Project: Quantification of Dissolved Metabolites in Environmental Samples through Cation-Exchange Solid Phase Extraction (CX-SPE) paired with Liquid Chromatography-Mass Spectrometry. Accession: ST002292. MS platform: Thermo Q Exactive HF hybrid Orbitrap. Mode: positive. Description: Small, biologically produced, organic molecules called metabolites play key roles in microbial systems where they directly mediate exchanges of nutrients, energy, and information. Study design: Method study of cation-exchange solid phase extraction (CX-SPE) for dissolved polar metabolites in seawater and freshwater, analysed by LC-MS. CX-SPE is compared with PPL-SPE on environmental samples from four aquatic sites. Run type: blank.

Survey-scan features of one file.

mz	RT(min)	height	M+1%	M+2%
353.207	13.81	1.4e4	-	-
178.986	13.82	3.9e4	-	-
332.869	13.82	2.8e4	-	-
246.965	13.82	1.9e4	-	-
380.900	13.82	1.9e4	-	-
179.064	13.82	1.8e4	-	-
190.108	13.82	1.4e4	-	-
139.075	13.82	1.3e4	-	-
212.936	13.82	1.3e4	-	-
160.901	13.84	1.5e4	-	-
327.030	13.84	1.5e4	-	-
340.882	13.86	6.0e4	-	-
120.940	13.86	2.2e4	-	-
294.874	13.86	2.1e4	-	-
148.097	13.86	1.4e4	-	-
115.095	13.86	1.3e4	-	-
296.918	13.87	4.4e4	-	-
208.939	13.87	1.5e4	-	-
334.944	13.87	1.4e4	-	-
150.112	13.90	1.6e4	-	-
146.118	13.90	1.4e4	-	-
292.876	13.92	5.2e4	-	-
193.002	13.92	4.5e4	-	-
252.025	13.92	4.2e4	-	-
286.859	13.92	1.5e4	-	-
355.934	13.92	1.5e4	-	-
250.892	13.94	4.9e4	-	-
202.922	13.94	4.7e4	-	-
184.920	13.94	2.9e4	-	-
146.925	13.94	2.3e4	-	-
130.958	13.94	2.0e4	-	-
262.900	13.94	1.4e4	-	-
279.903	13.94	1.3e4	-	-
105.045	13.95	7.0e4	-	-
226.904	13.95	3.2e4	-	-
209.154	13.95	1.6e4	-	-
167.107	13.95	1.5e4	-	-
162.102	13.95	1.3e4	-	-
214.984	13.99	2.7e4	-	-
322.910	14.00	3.2e4	-	-
402.883	14.00	2.7e4	-	-
194.997	14.00	1.8e4	-	-
167.093	14.00	1.6e4	-	-
222.950	14.02	2.2e4	-	-
290.884	14.04	2.6e4	-	-
130.098	14.04	1.4e4	-	-
181.011	14.04	1.4e4	-	-
203.956	14.10	1.8e4	-	-
424.023	14.10	1.6e4	-	-
165.991	14.10	1.4e4	-	-
252.928	14.10	1.3e4	-	-
422.869	14.12	2.2e4	-	-
401.887	14.12	1.6e4	-	-
164.930	14.12	1.4e4	-	-
424.864	14.12	1.3e4	-	-
464.883	14.12	1.3e4	-	-
162.929	14.13	2.9e4	-	-
268.893	14.13	2.4e4	-	-
230.248	14.13	1.4e4	-	-
86.072	14.13	1.4e4	-	-
121.076	14.13	1.3e4	-	-
230.916	14.15	5.0e4	-	-
313.143	14.15	2.6e4	-	-
536.165	14.15	1.5e4	-	-
216.970	14.15	1.5e4	-	-
446.846	14.15	1.4e4	-	-
526.883	14.15	1.3e4	-	-
105.045	14.17	5.9e4	-	-
194.988	14.17	1.9e4	-	-
96.958	14.18	2.6e4	-	-
344.892	14.20	1.4e4	-	-
156.102	14.23	1.4e4	-	-
115.964	14.25	2.2e4	-	-
141.066	14.25	1.4e4	-	-
127.050	14.25	1.3e4	-	-
130.098	14.26	1.7e4	-	-
63.064	14.26	1.4e4	-	-
137.082	14.26	1.3e4	-	-
183.102	14.26	1.3e4	-	-
286.957	14.28	3.6e4	-	-
414.929	14.28	1.6e4	-	-
308.939	14.30	9.5e4	-	-
470.940	14.30	5.3e4	-	-
304.923	14.30	4.1e4	-	-
388.895	14.30	3.0e4	-	-
374.911	14.30	2.9e4	-	-
158.986	14.30	2.3e4	-	-
352.928	14.30	1.5e4	-	-
458.052	14.31	4.6e4	-	-
309.973	14.31	4.5e4	-	-
364.934	14.31	1.8e4	-	-
326.905	14.31	1.8e4	-	-
480.034	14.31	1.7e4	-	-
306.920	14.31	1.7e4	-	-
232.998	14.31	1.3e4	-	-
366.914	14.33	5.1e4	-	-
284.920	14.33	2.9e4	-	-
324.913	14.33	1.5e4	-	-
153.102	14.33	1.5e4	-	-
262.938	14.34	2.6e4	-	-
